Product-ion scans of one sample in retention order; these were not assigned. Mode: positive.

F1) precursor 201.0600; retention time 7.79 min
dominant, 60-100%: m/z 155.0867, 153.0695, 129.0711
major, 25-60%: m/z 115.0569, 128.0608, 127.0533
minor, 5-25%: m/z 154.0750, 129.0782, 91.0549, 154.0827, 142.0795, 77.0424, 141.0727, 141.0638, 156.0948, 130.0782, 156.0862, 77.0367, 116.0596, 117.0695
trace, 0-5%: m/z 79.0487, 103.0604, 91.0617, 168.0611

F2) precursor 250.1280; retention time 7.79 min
dominant, 60-100%: m/z 221.1214
major, 25-60%: m/z 235.1453, 145.1121
minor, 5-25%: m/z 235.1355, 208.1107, 143.0890, 209.1296, 179.0852, 236.0367, 234.1292, 79.0524, 208.1209, 232.1205, 118.0722, 135.0896, 115.0578, 151.0125, 128.0663, 177.0773, 133.0503, 222.1132, 222.1328, 81.0679, 147.0311, 91.0547, 119.0855, 207.1140, 210.1876

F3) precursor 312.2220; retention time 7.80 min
dominant, 60-100%: m/z 166.1594
major, 25-60%: m/z 194.1558
minor, 5-25%: m/z 149.1322, 167.1640, 100.1138, 93.0743, 195.1599, 121.1018, 107.0906
trace, 0-5%: m/z 83.0866, 149.1390, 124.1128, 81.0708, 225.1111, 167.1501

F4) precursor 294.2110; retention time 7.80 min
dominant, 60-100%: m/z 166.1606
major, 25-60%: m/z 159.0505
minor, 5-25%: m/z 149.1284, 194.1617, 131.0515, 121.0958, 149.0961, 163.0132, 121.1024, 95.0835, 111.0849, 95.0525, 253.0690, 107.0955, 107.0865, 91.0599, 79.0549, 194.1544, 98.0965, 119.0961, 93.0739, 135.1179, 121.1114, 167.1710, 107.0813, 137.0553, 253.1262, 108.0844

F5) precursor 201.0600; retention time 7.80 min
dominant, 60-100%: m/z 155.0866, 129.0710
major, 25-60%: m/z 153.0713, 128.0615, 115.0572
minor, 5-25%: m/z 142.0768, 154.0735, 127.0564, 154.0829, 128.0707, 141.0704, 156.0953, 91.0540, 152.0656, 127.0492, 130.0771
trace, 0-5%: m/z 67.0566, 77.0417, 105.0380, 117.0713, 142.0885, 130.0707

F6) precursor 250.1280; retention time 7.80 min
dominant, 60-100%: m/z 221.1218
major, 25-60%: m/z 179.0848
minor, 5-25%: m/z 208.1112, 105.0723, 93.0751, 222.1194, 222.1301, 234.1279, 107.0559, 248.1213, 183.1113, 124.9270, 91.0561, 235.1324, 235.0636, 250.1314, 81.0415, 171.0701, 179.0917, 81.0712, 95.0523, 121.1023, 134.1026, 208.0285, 192.1003, 159.1081, 106.0694, 126.9658

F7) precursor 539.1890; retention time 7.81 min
dominant, 60-100%: m/z 281.1007, 367.1379, 453.1738
minor, 5-25%: m/z 454.1771, 368.1357, 282.1086, 195.0682
trace, 0-5%: m/z 195.0578, 368.1471, 202.1133

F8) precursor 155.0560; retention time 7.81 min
dominant, 60-100%: m/z 153.0703, 127.0554, 115.0553, 128.0621
major, 25-60%: m/z 129.0709
minor, 5-25%: m/z 152.0643, 72.9415, 129.0652, 116.0590, 77.0392, 151.0519, 139.0580
trace, 0-5%: m/z 140.0624, 141.0767, 152.0540, 127.9662, 114.0996, 116.0721, 102.0413, 128.8913, 130.9622, 151.0615, 91.0529

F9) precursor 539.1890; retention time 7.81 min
dominant, 60-100%: m/z 367.1371, 281.0998, 453.1732
minor, 5-25%: m/z 454.1776, 368.1418, 282.1059, 195.0634

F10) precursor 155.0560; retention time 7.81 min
dominant, 60-100%: m/z 127.0546, 153.0712, 115.0569, 128.0595
major, 25-60%: m/z 128.0668, 129.0677, 152.0610
minor, 5-25%: m/z 77.0394, 152.0723, 101.0396, 126.0450, 72.9367, 127.0321, 141.0424, 130.0773, 88.0349
trace, 0-5%: m/z 77.0333, 151.0555, 114.0505, 130.0677, 131.0703, 141.0714, 116.0587, 125.0380, 68.0477, 91.0516

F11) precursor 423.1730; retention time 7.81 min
dominant, 60-100%: m/z 383.1732, 198.0798, 123.0861, 235.1591, 394.2093
major, 25-60%: m/z 117.0743, 285.1391, 282.1535, 205.0585, 289.1540, 297.1017, 314.1734, 405.2504, 264.1835, 300.8451, 324.1582, 402.6722, 261.0465, 300.1253, 229.1082, 289.2046, 298.1920, 371.2474, 149.1332, 177.1022, 285.1611, 297.1198, 333.2140

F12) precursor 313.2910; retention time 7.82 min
dominant, 60-100%: m/z 268.2641
minor, 5-25%: m/z 269.2695
trace, 0-5%: m/z 296.2384, 285.1322

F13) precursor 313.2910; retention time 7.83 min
dominant, 60-100%: m/z 268.2648
minor, 5-25%: m/z 269.2718, 269.2634
trace, 0-5%: m/z 313.2873, 194.1992

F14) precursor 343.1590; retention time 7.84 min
dominant, 60-100%: m/z 55.0593, 144.0570, 217.2038, 161.1412, 308.1980, 326.2777
major, 25-60%: m/z 299.2123, 197.1588, 227.1030, 325.1941, 154.1218, 277.0524, 199.0762, 239.2544, 171.1145, 274.9963, 287.1668, 300.1718, 325.2364, 162.1372, 209.9371, 242.1525, 296.1796, 303.2020, 81.0616, 243.1154, 299.2230, 110.1041

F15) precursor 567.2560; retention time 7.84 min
dominant, 60-100%: m/z 295.1322
trace, 0-5%: m/z 227.1101, 296.1333, 285.1417, 207.0664, 296.1447

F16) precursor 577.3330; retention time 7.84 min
dominant, 60-100%: m/z 185.1261, 506.3289, 505.3309, 389.2032
major, 25-60%: m/z 297.2535, 449.7459, 207.0743, 541.3344, 409.1935, 226.1070, 311.1165, 380.1809, 389.2476, 351.2337, 355.1440, 100.1109, 188.1080, 195.0830, 301.0759, 559.3199, 568.7771, 115.0517, 261.1589, 314.1547, 381.0913, 390.0455, 391.2057, 437.7637

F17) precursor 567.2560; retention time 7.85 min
dominant, 60-100%: m/z 295.1352
minor, 5-25%: m/z 296.1377, 490.2527, 343.3466, 149.0193, 454.2460, 558.8268
trace, 0-5%: m/z 307.0421, 287.0948, 268.0665, 403.2450, 393.1917, 526.2719, 295.1044, 276.0553, 449.2650, 510.1639, 514.3074, 127.0179, 297.1120, 485.2329, 523.2824, 526.1171, 559.0204

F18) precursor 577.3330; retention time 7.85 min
dominant, 60-100%: m/z 472.2537, 202.0652, 537.2868, 297.0781, 409.1890, 505.3295, 357.2366, 560.3348
major, 25-60%: m/z 228.9975, 481.2212, 569.7805, 129.9675, 331.2160, 399.2363, 570.2872, 237.0852, 296.1337, 306.1087, 487.3271, 438.3072, 237.1001, 411.2272, 355.0843, 394.0313, 323.1977, 536.0866, 554.9558, 276.1401

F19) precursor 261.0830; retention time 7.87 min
dominant, 60-100%: m/z 155.0863, 159.0438
major, 25-60%: m/z 105.0350, 131.0562
minor, 5-25%: m/z 131.0471, 160.0489, 129.0670, 105.0402, 129.0743, 247.1454, 156.0903, 91.0530, 173.0961, 77.0418, 247.1314, 246.1223, 153.0757, 201.0918, 103.0488, 156.1019, 128.0630, 232.1093, 233.1255, 211.0887, 103.0566, 228.0909, 246.1306, 157.1019

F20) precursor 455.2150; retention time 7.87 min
dominant, 60-100%: m/z 337.0884, 357.3392, 85.0451, 150.0339, 292.1148
major, 25-60%: m/z 418.2244, 149.0310, 414.2967, 265.1538, 148.0411, 351.1808, 245.0784, 338.1931, 254.2041, 288.1534, 290.1636, 373.1401, 409.1336, 231.1287, 290.1110, 332.0069, 337.1451, 373.2013, 369.2219, 190.1059, 323.1679, 328.1714, 338.2224

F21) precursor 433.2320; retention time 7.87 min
dominant, 60-100%: m/z 187.1115
major, 25-60%: m/z 269.1936
minor, 5-25%: m/z 188.1261, 199.0856, 393.1775, 188.1168, 352.1701, 335.8617, 145.1125, 287.0851, 374.7390, 379.2847, 322.2297
trace, 0-5%: m/z 373.2182, 113.0945, 227.1485, 196.0596, 265.0899, 267.2007, 406.1881, 223.9780, 240.0487, 277.1338, 278.1014, 295.1331, 201.1262, 273.2218, 107.0859

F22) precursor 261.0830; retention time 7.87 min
dominant, 60-100%: m/z 159.0437, 155.0878
major, 25-60%: m/z 247.1397, 159.0514, 105.0334, 129.0691, 156.0922
minor, 5-25%: m/z 246.1284, 247.1298, 131.0485, 142.0840, 201.0956, 232.1333, 144.0678, 232.1201, 189.0797, 121.1006, 165.0764, 155.0246, 135.1124, 183.0776, 232.1048
trace, 0-5%: m/z 153.0699, 243.1224, 123.0447, 103.0517, 131.0614, 154.0759

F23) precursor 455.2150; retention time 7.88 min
dominant, 60-100%: m/z 289.1655, 231.1218, 337.1035, 337.0933, 420.2775, 415.1526
major, 25-60%: m/z 230.1269, 410.1154, 414.2337, 211.1646, 230.1153, 207.0743, 356.1633, 293.1823, 139.0461, 344.1396, 374.2318, 449.2553, 291.1967, 343.3181, 412.2732, 161.0651, 168.0997, 290.1702, 358.2457, 126.0609, 137.0518, 157.1006

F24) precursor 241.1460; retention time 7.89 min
dominant, 60-100%: m/z 200.1086
minor, 5-25%: m/z 200.2107, 212.1057, 159.0217, 209.1140, 186.0938, 180.0042, 93.0680, 154.0023, 186.0700, 144.0822, 142.9099, 157.0926, 198.1334, 171.0828, 172.1100, 182.0561, 121.0322, 154.0847
trace, 0-5%: m/z 156.9302, 173.0613, 145.0777, 118.8921, 154.1260, 173.0348, 213.0699, 136.1104, 214.0733

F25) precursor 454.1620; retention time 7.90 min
dominant, 60-100%: m/z 336.0869
major, 25-60%: m/z 230.1182, 207.0668, 149.0244
minor, 5-25%: m/z 288.1620, 188.0790, 188.0700, 337.1001, 130.0270, 337.0842, 231.1211
trace, 0-5%: m/z 130.0335, 189.0708

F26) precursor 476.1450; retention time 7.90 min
dominant, 60-100%: m/z 229.0498
major, 25-60%: m/z 288.1649, 207.0622, 171.0186, 229.0688
minor, 5-25%: m/z 398.3818, 436.2458, 149.0207, 179.0770, 349.2036, 460.7787, 454.0890, 99.9922, 377.1577, 161.0949, 258.1203, 436.2109, 302.0973, 395.1205, 435.2163, 440.2973, 349.2407, 277.1474, 288.2078, 377.0292, 441.2850, 267.2496, 392.7437

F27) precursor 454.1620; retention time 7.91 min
dominant, 60-100%: m/z 336.0870, 230.1199
major, 25-60%: m/z 149.0241, 207.0664, 288.1578
minor, 5-25%: m/z 337.0927, 188.0727, 130.0297, 231.1317, 133.0283, 208.0746
trace, 0-5%: m/z 189.0790, 148.0400, 289.1711, 121.0336

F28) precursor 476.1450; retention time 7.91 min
dominant, 60-100%: m/z 229.0476
major, 25-60%: m/z 321.1380, 207.0671, 310.1485, 395.1401, 288.1551, 289.1688, 458.2325, 270.1264, 221.1465, 243.1135, 126.0859, 328.1621
minor, 5-25%: m/z 149.0240, 334.1960, 171.0094, 314.1061, 135.0966, 236.0863, 238.1058, 252.0662, 416.1069, 231.1271, 259.2056, 281.2129, 289.0944, 349.1458, 209.0749

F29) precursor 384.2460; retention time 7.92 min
dominant, 60-100%: m/z 252.2371
major, 25-60%: m/z 349.1875, 252.2268, 253.2387, 114.0573, 170.1555, 270.2427, 100.1139
minor, 5-25%: m/z 196.1302, 196.1399, 174.0874, 153.1286, 107.0861, 153.1417, 349.2013, 135.1166, 343.1810, 170.1499, 115.0418, 303.1333, 349.2546, 284.0995, 343.2424, 267.1721, 115.0936, 303.1968, 250.0987, 259.0582

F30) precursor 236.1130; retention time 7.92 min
dominant, 60-100%: m/z 221.1232
minor, 5-25%: m/z 208.1109, 220.1236, 220.1104, 222.1283, 222.1191
trace, 0-5%: m/z 206.0946, 121.0266, 81.0712, 139.0014, 165.0665, 236.1093, 113.9379, 135.0882, 163.0818

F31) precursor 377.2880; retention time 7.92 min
dominant, 60-100%: m/z 295.2402
minor, 5-25%: m/z 167.1559, 249.2312, 213.1690, 295.1840, 213.1559, 263.1737, 319.1971, 359.2262, 335.1703, 296.2422, 214.1680, 175.0216, 295.1401
trace, 0-5%: m/z 272.2016, 337.1145, 282.1447, 267.2151, 318.1389, 360.2747, 143.0941, 225.1709, 285.0373, 300.2422, 295.1277, 230.1339, 237.0759, 359.1848

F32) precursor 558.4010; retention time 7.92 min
dominant, 60-100%: m/z 117.0909
major, 25-60%: m/z 175.1342
minor, 5-25%: m/z 233.1749, 175.1457, 118.0940, 234.1828, 115.0749, 517.1783, 174.1289, 419.2507, 133.0925, 279.0924, 334.1646, 219.1254, 207.0606, 415.6669, 101.0385, 520.7565, 296.1478, 515.3395, 243.1223
trace, 0-5%: m/z 112.1189, 509.7754, 355.1331, 475.2218, 446.8394, 454.3573, 97.0669

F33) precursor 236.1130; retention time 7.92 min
dominant, 60-100%: m/z 221.1207
minor, 5-25%: m/z 180.0851, 192.1435, 167.0988, 220.1126, 208.1126
trace, 0-5%: m/z 193.1094, 206.0939, 206.1058, 121.1057, 209.0927, 97.1044, 194.0967, 125.0998, 107.0793, 222.1258, 122.9792, 86.0610

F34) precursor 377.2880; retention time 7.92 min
dominant, 60-100%: m/z 295.2395
minor, 5-25%: m/z 295.1773, 295.1348, 131.0930, 217.1416, 203.1837, 249.2364, 295.1992, 167.1523, 213.1580, 194.1960, 277.1692, 133.1100, 153.1034, 296.1602, 145.1242, 336.8506, 361.1227, 296.1370, 151.1150, 277.1815, 337.1734
trace, 0-5%: m/z 198.1627, 215.1198, 110.0261, 144.0827, 302.1208, 123.1164

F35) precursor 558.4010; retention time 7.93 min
dominant, 60-100%: m/z 117.0905
major, 25-60%: m/z 175.1308
minor, 5-25%: m/z 233.1852, 175.1432, 233.1704, 118.0931, 374.9215, 541.4139, 558.4039
trace, 0-5%: m/z 476.7320, 59.0542, 257.0879, 305.1078, 363.1812, 191.1342, 437.1367, 184.0662, 195.0996, 339.1442, 345.1746, 513.2102, 247.1786, 360.6826, 388.1047, 159.0879, 224.1244, 265.1054, 459.0970

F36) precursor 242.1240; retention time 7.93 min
dominant, 60-100%: m/z 200.1084
minor, 5-25%: m/z 212.1106, 201.1143, 209.1202, 212.1018
trace, 0-5%: m/z 172.1152, 224.1441, 226.1246, 186.0937, 144.0872, 214.1342, 144.0784

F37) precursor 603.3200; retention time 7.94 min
dominant, 60-100%: m/z 415.2355, 397.2220, 227.1288
minor, 5-25%: m/z 567.3145, 171.1019, 585.3284, 549.3071, 416.2374, 125.0983, 379.2104, 568.3198, 398.2300, 228.1356
trace, 0-5%: m/z 550.3090, 245.1405, 586.3243

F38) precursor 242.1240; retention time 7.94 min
dominant, 60-100%: m/z 200.1080
minor, 5-25%: m/z 212.1082, 209.1193, 201.1110, 212.1167, 213.1184
trace, 0-5%: m/z 227.1270, 214.1202, 212.0926

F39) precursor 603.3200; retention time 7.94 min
dominant, 60-100%: m/z 397.2231, 227.1298, 415.2341
major, 25-60%: m/z 171.1019
minor, 5-25%: m/z 585.3278, 398.2230, 416.2409, 567.3095, 567.3329, 568.3229, 549.2988, 379.2204, 228.1328, 125.0973, 550.3117, 586.3312, 153.0962
trace, 0-5%: m/z 379.2057, 245.1338

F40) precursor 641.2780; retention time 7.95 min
dominant, 60-100%: m/z 453.1824
major, 25-60%: m/z 227.1279
minor, 5-25%: m/z 454.1953, 454.1786, 283.0940, 559.1202, 530.1956, 471.1771, 397.1761, 559.1475, 475.0164, 144.0788, 506.6087, 472.1952, 397.1956, 595.2384, 332.1966, 605.3133, 452.2159, 110.9730, 314.1527, 393.2218, 289.1471, 460.6582, 601.3342, 604.7926
trace, 0-5%: m/z 369.6714, 597.1469

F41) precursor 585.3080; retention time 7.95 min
dominant, 60-100%: m/z 171.1008, 227.1313, 585.3008, 397.2209
minor, 5-25%: m/z 245.1338, 398.2310, 415.2541, 125.0953, 549.3003, 379.2131, 153.0935, 398.2174, 69.0745, 97.1070, 246.1416, 97.1008, 567.3566, 125.1026, 305.1864, 567.3181, 568.1716, 415.2255, 568.3253, 135.0915, 323.1801, 228.1292, 489.2546, 578.2789

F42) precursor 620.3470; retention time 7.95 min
dominant, 60-100%: m/z 397.2244, 415.2325
major, 25-60%: m/z 227.1246, 416.2364
minor, 5-25%: m/z 415.2500, 398.2258, 585.3342, 227.1362, 549.3191, 567.3101, 567.3279, 550.3190, 334.1598, 568.3284, 471.2848, 379.2045, 228.1360, 198.0801, 171.1045, 133.0905
trace, 0-5%: m/z 171.0979, 171.1115, 153.0945, 537.8640, 303.9977, 602.2676

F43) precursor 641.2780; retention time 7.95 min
dominant, 60-100%: m/z 453.1791
minor, 5-25%: m/z 227.1282, 471.1740, 243.1278, 224.1746, 454.1833, 469.2118, 471.1973, 479.4099, 176.0514, 484.3000, 518.3043, 595.3012, 457.2201, 151.0791, 223.0633, 503.2017, 259.8076, 613.1836, 251.0939, 488.0822, 623.0096, 375.6599, 559.1231, 579.3537, 625.3298, 342.0102, 427.1972

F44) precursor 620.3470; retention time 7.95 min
dominant, 60-100%: m/z 415.2334, 397.2207
major, 25-60%: m/z 227.1320, 549.3145, 567.3177, 585.3293, 398.2198
minor, 5-25%: m/z 567.3364, 227.1229, 228.1512, 416.2332, 388.0573, 430.2579, 456.2449, 602.3472, 496.7003, 568.3160, 611.8827, 568.3411, 228.1288, 207.0709, 403.1688, 364.1576, 398.2394, 267.2029, 253.1293, 271.1668, 402.2327

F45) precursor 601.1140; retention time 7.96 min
dominant, 60-100%: m/z 229.0480
minor, 5-25%: m/z 207.0665, 230.0515, 149.0253, 171.0092
trace, 0-5%: m/z 435.1034

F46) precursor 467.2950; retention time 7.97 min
dominant, 60-100%: m/z 101.0606
minor, 5-25%: m/z 411.1965, 319.2006, 181.0738, 417.2775, 385.2284, 387.1679, 153.0351, 450.0942, 432.3160
trace, 0-5%: m/z 237.1160, 162.0545, 149.0240, 426.2556, 224.0843, 427.0672, 293.2234, 433.2257, 450.1855, 123.0369, 449.2258, 117.0918, 243.1288

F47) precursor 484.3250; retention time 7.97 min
dominant, 60-100%: m/z 101.0610
minor, 5-25%: m/z 117.0942, 404.2032, 377.2333
trace, 0-5%: m/z 426.2203, 102.0625, 217.1383, 184.0806, 426.1503, 409.1852

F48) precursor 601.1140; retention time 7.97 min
dominant, 60-100%: m/z 229.0481
minor, 5-25%: m/z 207.0670, 230.0527
trace, 0-5%: m/z 435.1039, 171.0075, 149.0196

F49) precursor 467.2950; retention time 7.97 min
dominant, 60-100%: m/z 101.0598, 101.0676
minor, 5-25%: m/z 247.1708, 117.0906, 111.0457, 386.2421, 431.2296, 102.0660, 420.7688, 339.1921, 458.2267, 215.1429, 367.2659, 364.1060, 122.0464, 297.1335, 303.1188, 325.1606, 237.1606, 103.0389, 297.0385, 440.2084, 180.1017, 253.0995, 264.1502, 301.0166, 148.0480, 219.0955

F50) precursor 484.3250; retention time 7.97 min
dominant, 60-100%: m/z 101.0604
trace, 0-5%: m/z 385.2929, 102.0594, 117.0866, 243.0953, 431.6774, 159.1059, 294.9619, 382.7834, 467.2007, 225.1488, 184.1373, 353.0047

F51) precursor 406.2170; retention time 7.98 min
dominant, 60-100%: m/z 265.1438, 205.1223
major, 25-60%: m/z 237.1486
minor, 5-25%: m/z 177.1268, 269.1745, 233.1207, 266.1480, 206.1263, 297.1708
trace, 0-5%: m/z 238.1551

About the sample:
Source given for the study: cover crops
Preparation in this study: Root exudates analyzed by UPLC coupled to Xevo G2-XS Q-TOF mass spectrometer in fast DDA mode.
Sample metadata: material: root exudate
Dataset: CoverCrop RootExudates LCMS/MS DDA
Tags: cover crops
